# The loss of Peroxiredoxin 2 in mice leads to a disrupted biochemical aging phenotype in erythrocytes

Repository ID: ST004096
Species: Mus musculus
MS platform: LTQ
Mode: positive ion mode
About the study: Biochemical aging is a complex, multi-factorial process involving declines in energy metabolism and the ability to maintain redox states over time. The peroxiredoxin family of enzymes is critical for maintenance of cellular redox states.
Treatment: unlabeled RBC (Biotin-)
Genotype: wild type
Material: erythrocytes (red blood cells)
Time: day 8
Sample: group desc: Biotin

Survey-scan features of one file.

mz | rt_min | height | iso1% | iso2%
766.4 | 6.20 | 2.9e4 | - | -
820.3 | 6.20 | 2.7e4 | 70 | -
241.1 | 6.20 | 2.7e4 | - | -
469.1 | 6.20 | 2.5e4 | - | -
267.2 | 6.20 | 2.5e4 | - | -
364.3 | 6.20 | 2.5e4 | - | -
773.5 | 6.20 | 2.2e4 | - | -
700.4 | 6.20 | 2.1e4 | - | -
379.4 | 6.20 | 2.1e4 | - | -
524.7 | 6.20 | 2.0e4 | - | -
561.6 | 6.20 | 1.7e4 | - | -
522.4 | 6.20 | 1.7e4 | - | -
595.3 | 6.20 | 1.6e4 | - | -
475.5 | 6.20 | 1.4e4 | - | -
710.3 | 6.20 | 1.2e4 | - | -
599.2 | 6.20 | 1.1e4 | - | -
179.2 | 6.21 | 7.7e4 | - | -
338.3 | 6.21 | 7.3e4 | 32 | -
303.6 | 6.21 | 4.8e4 | - | -
280.2 | 6.21 | 4.4e4 | - | -
406.0 | 6.21 | 4.2e4 | - | -
386.5 | 6.21 | 3.9e4 | - | -
508.2 | 6.21 | 2.8e4 | - | -
290.1 | 6.21 | 2.5e4 | - | -
794.3 | 6.21 | 2.0e4 | - | -
349.5 | 6.21 | 1.9e4 | - | -
531.1 | 6.21 | 1.8e4 | - | -
886.3 | 6.21 | 1.6e4 | - | -
146.2 | 6.21 | 1.4e4 | - | -
409.6 | 6.21 | 8.0e4 | - | -
304.2 | 6.21 | 6.6e4 | - | -
279.1 | 6.21 | 6.2e4 | - | -
689.4 | 6.21 | 6.0e4 | 38 | -
356.2 | 6.21 | 4.7e4 | - | -
802.4 | 6.21 | 3.9e4 | - | -
147.2 | 6.21 | 3.9e4 | - | -
402.4 | 6.21 | 3.7e4 | - | -
390.4 | 6.21 | 3.6e4 | - | -
756.5 | 6.21 | 3.6e4 | - | -
232.1 | 6.21 | 3.6e4 | - | -
770.5 | 6.21 | 3.5e4 | 69 | -
191.1 | 6.21 | 2.9e4 | - | -
269.2 | 6.21 | 2.7e4 | - | -
530.3 | 6.21 | 2.7e4 | - | -
517.4 | 6.21 | 2.6e4 | - | -
725.3 | 6.21 | 2.6e4 | - | -
357.2 | 6.21 | 2.4e4 | - | -
741.2 | 6.21 | 2.3e4 | - | -
547.2 | 6.21 | 2.3e4 | - | -
377.3 | 6.21 | 2.1e4 | - | -
768.6 | 6.21 | 2.0e4 | - | -
252.2 | 6.21 | 1.7e4 | - | -
646.4 | 6.21 | 1.7e4 | - | -
662.0 | 6.21 | 1.3e4 | - | -
307.0 | 6.22 | 8.4e4 | - | -
302.7 | 6.22 | 6.9e4 | - | -
803.7 | 6.22 | 6.8e4 | - | -
831.8 | 6.22 | 6.0e4 | - | -
479.2 | 6.22 | 5.2e4 | - | -
336.5 | 6.22 | 4.1e4 | - | -
665.6 | 6.22 | 3.7e4 | - | -
484.2 | 6.22 | 3.7e4 | - | -
750.5 | 6.22 | 3.6e4 | - | -
759.5 | 6.22 | 3.5e4 | - | -
229.0 | 6.22 | 3.2e4 | - | -
874.1 | 6.22 | 2.9e4 | - | -
318.0 | 6.22 | 2.5e4 | - | -
240.2 | 6.22 | 2.5e4 | - | -
534.4 | 6.22 | 2.0e4 | - | -
727.9 | 6.22 | 1.9e4 | - | -
381.3 | 6.22 | 1.8e4 | - | -
923.2 | 6.22 | 1.5e4 | - | -
154.3 | 6.22 | 1.4e4 | - | -
909.7 | 6.22 | 1.1e4 | - | -
834.5 | 6.23 | 8.7e4 | - | -
301.0 | 6.23 | 3.0e4 | - | -
485.3 | 6.23 | 2.8e4 | - | -
311.2 | 6.23 | 2.8e4 | - | -
365.2 | 6.23 | 2.5e4 | - | -
253.1 | 6.23 | 2.2e4 | - | -
524.1 | 6.23 | 2.2e4 | - | -
281.2 | 6.23 | 2.1e4 | - | -
158.2 | 6.23 | 2.1e4 | - | -
346.2 | 6.23 | 2.1e4 | - | -
868.4 | 6.23 | 1.9e4 | - | -
892.6 | 6.23 | 1.6e4 | - | -
610.9 | 6.23 | 1.4e4 | - | -
493.3 | 6.23 | 1.2e4 | - | -
826.4 | 6.23 | 8.9e4 | - | -
724.3 | 6.23 | 6.8e4 | - | -
304.7 | 6.23 | 5.4e4 | - | -
103.2 | 6.23 | 4.3e4 | - | -
772.5 | 6.23 | 3.6e4 | - | -
218.1 | 6.23 | 3.0e4 | - | -
904.3 | 6.23 | 2.8e4 | - | -
293.1 | 6.23 | 2.7e4 | - | -
312.2 | 6.23 | 2.6e4 | - | -
541.9 | 6.23 | 2.6e4 | - | -
463.4 | 6.23 | 2.3e4 | - | -
367.3 | 6.23 | 2.2e4 | - | -
